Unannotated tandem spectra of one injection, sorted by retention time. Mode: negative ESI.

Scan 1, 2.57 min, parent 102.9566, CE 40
[
57.0338 <0.74>,
59.0132 <1.00>,
73.0290 <0.20>,
74.0243 <0.03>,
74.9615 <0.04>,
92.0829 <0.22>
]

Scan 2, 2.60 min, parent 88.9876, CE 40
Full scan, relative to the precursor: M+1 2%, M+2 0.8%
[
60.9924 <1.00>,
88.9876 <0.65>
]

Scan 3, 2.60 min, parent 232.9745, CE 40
[
79.9568 <0.05>,
103.9203 <0.06>,
106.0423 <0.06>,
106.9437 <0.04>,
107.0500 <0.28>,
114.9846 <0.04>,
135.0450 <1.00>,
160.9187 <0.03>,
172.9915 <0.03>
]

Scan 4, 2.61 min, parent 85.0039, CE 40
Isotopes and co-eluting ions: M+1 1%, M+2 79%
[
57.9928 <0.07>,
85.0039 <1.00>
]

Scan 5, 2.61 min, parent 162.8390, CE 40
[
57.9251 <0.05>,
70.9418 <0.05>,
72.9925 <0.11>,
92.0858 <0.11>,
100.9877 <0.06>,
118.9924 <0.13>,
142.0971 <0.05>,
162.8391 <1.00>
]

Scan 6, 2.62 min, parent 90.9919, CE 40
[
60.9926 <0.73>,
61.9959 <0.45>,
62.9968 <1.00>,
72.9929 <0.13>,
90.9921 <0.98>
]

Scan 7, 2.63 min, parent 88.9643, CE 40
[
60.9924 <1.00>
]

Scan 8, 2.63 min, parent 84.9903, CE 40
[
57.9927 <1.00>,
63.9790 <0.13>,
68.9556 <0.15>
]

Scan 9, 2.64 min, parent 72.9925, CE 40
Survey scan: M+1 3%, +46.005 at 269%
[
52.1797 <0.02>,
72.9926 <1.00>
]

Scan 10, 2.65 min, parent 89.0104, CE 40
[
60.9924 <1.00>
]

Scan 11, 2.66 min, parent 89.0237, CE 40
[
60.9924 <1.00>
]

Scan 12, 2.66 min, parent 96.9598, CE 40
[
78.9585 <0.94>,
79.9568 <0.04>,
96.9599 <1.00>
]

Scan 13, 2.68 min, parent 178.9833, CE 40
[
59.0131 <0.09>,
60.9924 <0.25>,
71.0133 <0.05>,
88.9877 <1.00>,
90.9979 <0.07>,
134.9682 <0.12>,
134.9882 <0.05>
]

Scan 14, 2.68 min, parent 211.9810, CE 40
[
61.8546 <0.23>,
71.9695 <0.25>,
72.9925 <1.00>,
83.6253 <0.25>,
92.0841 <0.36>,
152.2362 <0.28>
]

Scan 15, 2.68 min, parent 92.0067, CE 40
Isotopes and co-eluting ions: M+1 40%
[
60.9926 <0.18>,
62.9967 <0.85>,
65.0139 <1.00>,
72.9925 <0.13>,
85.0303 <0.07>
]

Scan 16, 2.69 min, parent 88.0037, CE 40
[
60.9925 <1.00>
]

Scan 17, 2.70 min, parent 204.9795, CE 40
[
60.9924 <0.13>,
61.0098 <0.08>,
88.9876 <1.00>,
114.9841 <0.10>,
125.0250 <0.07>,
132.9951 <0.08>
]

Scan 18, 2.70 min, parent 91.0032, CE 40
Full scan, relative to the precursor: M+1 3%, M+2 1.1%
[
60.9924 <0.94>,
61.9960 <0.27>,
62.9967 <1.00>,
72.9925 <0.28>
]

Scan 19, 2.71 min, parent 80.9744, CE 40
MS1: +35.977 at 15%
[
53.9288 <0.82>,
59.8362 <1.00>,
67.2129 <0.97>,
74.5532 <0.98>,
78.9586 <0.93>
]

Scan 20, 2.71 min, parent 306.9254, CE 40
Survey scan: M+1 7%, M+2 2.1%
[
90.9710 <0.28>,
144.9456 <1.00>,
216.9306 <0.13>
]

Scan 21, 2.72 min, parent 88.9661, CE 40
[
60.9924 <1.00>
]

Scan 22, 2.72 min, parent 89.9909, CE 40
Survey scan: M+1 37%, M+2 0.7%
[
60.9924 <1.00>,
61.9958 <0.05>,
89.9911 <0.05>
]

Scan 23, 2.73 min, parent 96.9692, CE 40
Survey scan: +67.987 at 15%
[
78.9585 <1.00>,
79.9568 <0.05>,
96.9688 <0.17>
]

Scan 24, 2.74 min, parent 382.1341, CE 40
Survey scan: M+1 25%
[
60.9926 <0.20>,
88.9880 <1.00>,
92.0848 <0.22>,
155.8314 <0.14>,
312.7820 <0.13>
]

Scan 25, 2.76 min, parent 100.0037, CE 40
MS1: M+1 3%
[
72.9926 <1.00>,
100.0037 <0.12>
]

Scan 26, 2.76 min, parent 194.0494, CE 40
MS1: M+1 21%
[
79.9571 <1.00>,
106.9808 <0.20>,
112.9758 <0.19>,
194.0498 <0.29>
]

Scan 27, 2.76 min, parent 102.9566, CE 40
[
57.0338 <0.28>,
59.0131 <1.00>,
71.9918 <0.04>,
73.0289 <0.04>,
74.9613 <0.04>,
88.9625 <0.04>
]

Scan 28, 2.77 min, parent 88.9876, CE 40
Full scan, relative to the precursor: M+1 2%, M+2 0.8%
[
60.9924 <1.00>,
88.9876 <0.64>
]

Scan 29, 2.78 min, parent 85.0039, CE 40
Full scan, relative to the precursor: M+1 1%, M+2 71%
[
54.9241 <0.01>,
57.9928 <0.05>,
85.0039 <1.00>
]

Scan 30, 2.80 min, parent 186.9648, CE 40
[
60.9924 <0.20>,
78.9587 <0.04>,
83.1201 <0.03>,
88.9876 <1.00>,
92.0836 <0.05>,
96.9600 <0.06>,
119.9124 <0.03>,
141.0919 <0.04>
]

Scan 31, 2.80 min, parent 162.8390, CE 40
[
65.9072 <0.05>,
72.9925 <0.08>,
118.9928 <0.38>,
162.8393 <1.00>
]

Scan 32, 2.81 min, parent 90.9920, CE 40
[
58.8983 <0.09>,
60.9924 <0.60>,
61.9959 <0.40>,
62.9966 <1.00>,
72.9925 <0.38>,
90.9919 <0.76>
]

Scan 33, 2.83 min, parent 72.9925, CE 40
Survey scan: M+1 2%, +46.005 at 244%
[
51.2152 <0.02>,
64.9938 <0.02>,
72.9927 <1.00>
]

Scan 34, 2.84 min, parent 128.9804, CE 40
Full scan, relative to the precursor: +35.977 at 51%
[
60.9926 <0.30>,
78.0635 <0.11>,
88.9877 <1.00>,
110.9698 <0.91>
]

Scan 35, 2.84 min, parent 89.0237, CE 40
[
60.9924 <1.00>
]

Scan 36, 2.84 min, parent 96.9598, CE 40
[
78.9585 <1.00>,
79.9570 <0.03>,
96.9599 <0.80>
]

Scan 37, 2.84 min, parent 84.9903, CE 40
[
56.9606 <0.15>,
57.9927 <1.00>
]

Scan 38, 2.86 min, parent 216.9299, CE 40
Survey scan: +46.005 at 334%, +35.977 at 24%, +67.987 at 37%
[
88.9877 <0.25>,
90.9713 <0.50>,
99.0902 <0.05>,
108.8587 <0.05>,
119.9976 <0.05>,
144.9456 <1.00>,
175.1238 <0.06>,
204.0325 <0.05>
]

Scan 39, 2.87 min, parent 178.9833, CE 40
[
59.0133 <0.10>,
60.9925 <0.28>,
71.0135 <0.05>,
88.9878 <1.00>,
90.9979 <0.07>,
96.9885 <0.05>,
134.9681 <0.16>,
134.9887 <0.11>,
150.9544 <0.03>
]

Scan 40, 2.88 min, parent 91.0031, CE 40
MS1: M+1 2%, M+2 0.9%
[
60.9923 <0.78>,
61.9958 <0.48>,
62.9966 <1.00>,
72.9928 <0.22>
]

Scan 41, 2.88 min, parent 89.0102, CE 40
[
60.9924 <1.00>
]

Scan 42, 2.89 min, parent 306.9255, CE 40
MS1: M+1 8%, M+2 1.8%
[
90.9711 <0.32>,
144.9456 <1.00>,
216.9305 <0.14>
]

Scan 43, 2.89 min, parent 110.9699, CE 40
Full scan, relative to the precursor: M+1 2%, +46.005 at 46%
[
69.9298 <0.23>,
78.9585 <0.38>,
92.0843 <1.00>,
110.9700 <0.27>
]

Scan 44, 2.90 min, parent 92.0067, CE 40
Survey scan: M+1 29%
[
60.9924 <0.36>,
62.9968 <0.75>,
65.0139 <1.00>,
72.9926 <0.21>
]

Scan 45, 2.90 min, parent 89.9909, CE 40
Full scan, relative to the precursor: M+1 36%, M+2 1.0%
[
60.9924 <1.00>,
61.9959 <0.04>,
89.9912 <0.05>
]

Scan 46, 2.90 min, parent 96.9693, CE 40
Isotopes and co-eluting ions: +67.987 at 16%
[
78.9585 <1.00>,
79.9567 <0.03>,
96.9691 <0.18>
]

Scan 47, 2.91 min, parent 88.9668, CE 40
[
60.9924 <1.00>
]

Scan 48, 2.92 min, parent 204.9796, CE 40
[
60.9925 <0.29>,
61.0096 <0.36>,
88.9877 <1.00>,
114.9842 <0.07>,
116.9778 <0.07>,
125.8729 <0.10>,
132.9950 <0.13>
]

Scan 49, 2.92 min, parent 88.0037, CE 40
[
51.1471 <0.04>,
56.0937 <0.05>,
60.9925 <1.00>
]

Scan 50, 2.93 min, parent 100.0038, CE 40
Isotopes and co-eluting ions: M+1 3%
[
72.9925 <1.00>,
100.0038 <0.12>
]

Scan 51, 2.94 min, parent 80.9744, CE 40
[
51.3399 <0.90>,
51.4545 <1.00>,
56.3495 <0.84>,
59.5338 <0.83>,
64.1006 <0.96>
]

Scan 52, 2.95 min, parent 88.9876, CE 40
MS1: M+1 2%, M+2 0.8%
[
60.9924 <1.00>,
88.9876 <0.68>
]

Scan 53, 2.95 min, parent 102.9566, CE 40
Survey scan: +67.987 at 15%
[
57.0338 <0.15>,
59.0133 <1.00>,
73.0290 <0.04>,
74.9612 <0.03>,
75.0082 <0.04>
]

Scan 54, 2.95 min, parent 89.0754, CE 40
[
60.9924 <1.00>
]

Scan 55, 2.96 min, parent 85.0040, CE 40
[
57.9927 <0.06>,
85.0039 <1.00>
]

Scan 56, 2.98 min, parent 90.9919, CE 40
[
60.9924 <0.82>,
61.9959 <0.57>,
62.9968 <1.00>,
72.9926 <0.19>,
90.9921 <0.63>
]

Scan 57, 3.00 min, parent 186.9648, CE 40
[
58.0854 <0.03>,
60.9924 <0.20>,
78.9589 <0.03>,
88.9878 <1.00>,
92.0849 <0.05>,
96.9605 <0.05>,
132.9180 <0.05>
]

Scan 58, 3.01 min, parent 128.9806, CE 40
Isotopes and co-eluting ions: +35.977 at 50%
[
60.9926 <0.25>,
72.9990 <0.14>,
88.9875 <1.00>,
110.9700 <0.87>
]

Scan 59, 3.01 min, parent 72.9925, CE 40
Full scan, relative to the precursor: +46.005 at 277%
[
72.9926 <1.00>
]

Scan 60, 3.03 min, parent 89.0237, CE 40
[
60.9925 <1.00>
]

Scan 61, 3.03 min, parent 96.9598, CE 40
[
78.9585 <1.00>,
79.9568 <0.03>,
96.9599 <0.67>
]

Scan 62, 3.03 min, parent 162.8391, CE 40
[
57.9096 <0.12>,
63.9262 <0.09>,
72.9925 <0.16>,
118.9301 <0.09>,
118.9928 <0.49>,
162.8392 <1.00>
]

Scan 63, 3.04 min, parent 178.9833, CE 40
[
59.0133 <0.09>,
60.9926 <0.27>,
71.0135 <0.06>,
88.9878 <1.00>,
90.9977 <0.09>,
134.9682 <0.12>,
134.9880 <0.11>
]

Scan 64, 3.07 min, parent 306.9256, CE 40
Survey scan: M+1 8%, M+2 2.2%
[
90.9710 <0.32>,
144.9456 <1.00>,
216.9303 <0.13>
]

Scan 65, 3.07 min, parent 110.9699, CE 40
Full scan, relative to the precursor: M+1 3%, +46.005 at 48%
[
51.0676 <0.66>,
62.9577 <0.60>,
78.9585 <0.74>,
83.8920 <0.79>,
92.0840 <1.00>,
110.9696 <0.84>
]

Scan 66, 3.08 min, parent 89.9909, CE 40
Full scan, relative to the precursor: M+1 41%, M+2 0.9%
[
60.9924 <1.00>,
61.9958 <0.04>,
89.9911 <0.05>
]

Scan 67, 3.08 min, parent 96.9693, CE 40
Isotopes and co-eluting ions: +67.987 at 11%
[
78.9585 <1.00>,
96.9691 <0.16>
]

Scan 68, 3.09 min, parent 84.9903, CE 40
[
57.9927 <1.00>,
65.0540 <0.15>
]

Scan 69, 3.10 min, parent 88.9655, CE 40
[
60.9924 <1.00>
]

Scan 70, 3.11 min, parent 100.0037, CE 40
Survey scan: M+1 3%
[
72.9926 <1.00>,
100.0037 <0.13>
]

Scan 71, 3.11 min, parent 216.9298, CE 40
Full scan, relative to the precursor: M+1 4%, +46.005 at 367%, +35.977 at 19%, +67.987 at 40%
[
78.9588 <0.07>,
88.9876 <0.25>,
90.9711 <0.70>,
144.9456 <1.00>,
204.8934 <0.06>
]

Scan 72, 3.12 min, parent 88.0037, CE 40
[
50.4873 <0.05>,
52.6736 <0.05>,
60.9924 <1.00>,
69.8397 <0.05>
]

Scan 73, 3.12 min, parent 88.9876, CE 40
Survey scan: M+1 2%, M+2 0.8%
[
60.9924 <1.00>,
88.9876 <0.64>
]

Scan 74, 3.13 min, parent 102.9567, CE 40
[
57.0340 <0.05>,
59.0132 <1.00>,
75.0083 <0.05>
]

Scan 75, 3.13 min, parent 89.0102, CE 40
[
60.9924 <1.00>
]

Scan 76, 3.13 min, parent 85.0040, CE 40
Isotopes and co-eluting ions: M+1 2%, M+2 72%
[
57.9927 <0.04>,
70.0616 <0.01>,
85.0039 <1.00>
]

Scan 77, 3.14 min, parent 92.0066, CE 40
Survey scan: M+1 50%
[
60.9924 <0.27>,
62.9966 <1.00>,
65.0138 <0.96>,
72.9928 <0.24>
]

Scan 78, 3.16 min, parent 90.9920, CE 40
[
60.9924 <0.83>,
61.9959 <0.54>,
62.9966 <0.92>,
72.9928 <0.53>,
90.9921 <1.00>
]

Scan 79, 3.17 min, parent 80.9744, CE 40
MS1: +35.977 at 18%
[
59.4209 <0.96>,
60.8418 <1.00>,
70.0865 <0.84>,
71.1975 <0.89>
]

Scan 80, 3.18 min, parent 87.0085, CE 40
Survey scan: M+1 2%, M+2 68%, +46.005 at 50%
[
52.4007 <0.04>,
87.0084 <1.00>
]

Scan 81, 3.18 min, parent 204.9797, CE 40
[
52.9777 <0.06>,
60.9926 <0.27>,
61.0097 <0.23>,
88.9878 <1.00>,
104.9774 <0.07>,
114.9846 <0.11>,
125.8739 <0.08>,
132.9951 <0.23>,
145.8091 <0.06>,
147.1832 <0.07>
]

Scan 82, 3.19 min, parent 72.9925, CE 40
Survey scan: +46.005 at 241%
[
55.9883 <0.02>,
57.5916 <0.02>,
65.7786 <0.02>,
68.4932 <0.02>,
72.9925 <1.00>
]

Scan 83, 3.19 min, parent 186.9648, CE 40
[
60.9925 <0.21>,
62.9103 <0.03>,
64.9768 <0.03>,
88.9878 <1.00>,
92.0807 <0.04>,
96.9601 <0.03>,
132.9187 <0.07>
]

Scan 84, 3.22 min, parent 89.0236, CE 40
[
60.9925 <1.00>
]

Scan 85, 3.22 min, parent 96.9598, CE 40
[
78.9585 <1.00>,
96.9599 <0.58>
]

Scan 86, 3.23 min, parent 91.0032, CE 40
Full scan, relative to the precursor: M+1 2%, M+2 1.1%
[
60.9925 <0.90>,
61.9960 <0.31>,
62.9968 <1.00>,
72.9926 <0.24>
]

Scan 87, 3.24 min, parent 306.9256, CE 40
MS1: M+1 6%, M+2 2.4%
[
90.9710 <0.33>,
144.9456 <1.00>,
216.9305 <0.12>
]

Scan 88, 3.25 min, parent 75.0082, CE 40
[
56.5757 <0.02>,
72.9926 <0.04>,
75.0083 <1.00>
]

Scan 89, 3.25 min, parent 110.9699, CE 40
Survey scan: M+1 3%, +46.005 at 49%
[
69.0534 <0.85>,
74.5385 <1.00>,
91.3336 <0.94>
]

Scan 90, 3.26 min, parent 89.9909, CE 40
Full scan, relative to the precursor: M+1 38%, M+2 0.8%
[
60.9924 <1.00>,
61.9958 <0.04>,
89.9911 <0.05>
]

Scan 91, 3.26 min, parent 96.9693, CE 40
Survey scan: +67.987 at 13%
[
78.9585 <1.00>,
96.9691 <0.18>
]

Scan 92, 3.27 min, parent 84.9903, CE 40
[
57.9927 <1.00>
]

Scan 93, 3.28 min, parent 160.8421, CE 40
[
59.0132 <0.28>,
71.0134 <0.13>,
73.0290 <0.47>,
83.0132 <0.21>,
85.0290 <0.14>,
92.0833 <0.20>,
103.9204 <0.54>,
106.9435 <0.19>,
155.0195 <0.12>,
160.8420 <1.00>
]

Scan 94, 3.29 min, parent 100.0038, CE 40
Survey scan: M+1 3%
[
72.9925 <1.00>,
100.0037 <0.14>
]

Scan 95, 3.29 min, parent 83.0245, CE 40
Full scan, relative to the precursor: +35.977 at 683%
[
50.9844 <0.02>,
60.5362 <0.02>,
83.0246 <1.00>
]

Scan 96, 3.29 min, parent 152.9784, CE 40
[
64.9983 <0.73>,
76.0095 <0.08>,
98.9843 <0.14>,
108.9888 <1.00>,
152.9794 <0.10>
]

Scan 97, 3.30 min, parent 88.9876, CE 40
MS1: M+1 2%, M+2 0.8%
[
60.9925 <1.00>,
88.9876 <0.56>
]

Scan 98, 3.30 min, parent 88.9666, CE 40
[
60.9924 <1.00>
]

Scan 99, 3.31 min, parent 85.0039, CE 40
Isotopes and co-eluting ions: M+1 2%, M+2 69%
[
57.9927 <0.07>,
85.0039 <1.00>
]

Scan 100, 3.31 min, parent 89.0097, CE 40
[
60.9924 <1.00>
]

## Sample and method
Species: Canis lupus familiaris
Instrument: Thermo Q Exactive Orbitrap
Preparation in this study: Serum (100 µL) precipitated with 8:1:1 acetonitrile:methanol:acetone, dried, reconstituted in 0.1% formic acid; reversed-phase C18-PFP UHPLC, Q Exactive Orbitrap, positive and negative ESI separate injections.
Sample: material: serum; chromatography: Reversed phase; ACE Excel 2 C18-PFP (100 x 2.1mm, 2um)
Data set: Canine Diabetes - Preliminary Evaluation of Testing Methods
